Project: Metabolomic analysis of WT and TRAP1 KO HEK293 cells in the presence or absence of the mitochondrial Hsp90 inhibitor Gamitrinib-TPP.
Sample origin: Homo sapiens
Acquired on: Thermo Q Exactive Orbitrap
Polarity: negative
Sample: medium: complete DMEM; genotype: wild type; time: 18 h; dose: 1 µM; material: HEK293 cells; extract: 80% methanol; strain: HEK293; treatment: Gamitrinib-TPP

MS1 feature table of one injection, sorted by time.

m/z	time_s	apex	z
437.107	461	2.4e4	-
185.057	462	2.5e4	-
140.973	463	2.7e4	-
231.045	463	2.5e4	-
250.145	463	2.2e4	-
172.062	465	6.1e4	-
178.018	466	4.7e4	-
284.030	466	3.7e4	-
176.981	466	3.6e4	-
196.029	467	9.6e4	-
270.943	467	2.4e4	-
94.991	469	9.4e4	-
408.128	469	5.1e4	-
285.026	469	4.0e4	-
233.979	469	2.9e4	-
269.013	469	2.8e4	-
400.999	469	2.6e4	-
141.012	470	7.6e4	-
141.013	470	7.1e4	-
232.925	470	5.8e4	-
202.109	470	4.9e4	-
366.034	470	2.4e4	-
345.016	471	7.7e4	-
254.949	471	3.2e4	-
173.958	472	1.2e5	1
256.060	472	2.4e4	-
170.997	474	5.0e4	-
529.038	474	2.6e4	-
256.996	474	2.3e4	-
174.955	475	7.9e4	-
194.906	475	6.7e4	-
307.068	475	4.4e4	-
150.023	475	3.0e4	-
345.095	475	2.5e4	-
285.086	476	2.4e5	1
141.023	476	7.0e4	-
299.071	476	3.7e4	-
449.092	476	2.8e4	-
261.041	476	2.8e4	-
301.060	476	2.5e4	-
389.071	476	2.4e4	-
242.065	478	3.7e4	-
149.061	478	2.7e4	-
199.073	478	2.3e4	-
188.036	479	1.1e5	-
367.089	479	7.1e4	-
290.056	479	5.2e4	-
374.143	479	4.5e4	-
372.059	479	4.1e4	-
270.040	479	3.4e4	-
536.065	479	2.8e4	-
116.051	479	2.4e4	-
206.002	480	1.5e5	-
312.050	480	1.2e5	-
172.098	480	5.6e4	-
149.043	480	4.9e4	-
216.031	480	4.9e4	-
219.078	480	4.1e4	-
476.056	480	3.7e4	-
374.116	480	3.7e4	-
246.021	480	3.6e4	-
454.062	480	3.2e4	-
306.034	480	3.1e4	-
208.000	481	7.4e4	-
114.024	481	3.8e4	-
352.043	481	3.3e4	-
215.033	481	3.0e4	-
320.066	481	2.3e4	-
244.032	483	7.6e4	-
232.026	483	4.0e4	-
342.061	483	3.7e4	-
271.975	483	3.4e4	-
290.983	483	3.1e4	-
319.077	484	2.3e5	-
233.022	484	2.2e5	-
260.058	484	2.0e5	-
269.979	484	6.7e4	-
192.998	484	6.4e4	-
289.986	484	6.2e4	-
313.052	484	5.8e4	-
241.031	484	5.2e4	-
365.044	484	4.0e4	-
315.097	484	4.0e4	-
336.011	484	3.1e4	-
133.052	484	3.0e4	-
270.976	485	2.3e5	-
129.017	485	2.0e5	-
287.990	485	1.6e5	-
208.935	485	1.2e5	-
221.012	485	1.2e5	-
283.041	485	1.1e5	-
394.053	485	6.9e4	-
322.009	485	5.8e4	-
125.001	485	5.3e4	-
211.009	485	5.2e4	-
192.034	485	3.2e4	-
455.063	485	3.2e4	-
232.037	485	2.8e4	-
92.032	485	2.6e4	-
389.038	485	2.3e4	-
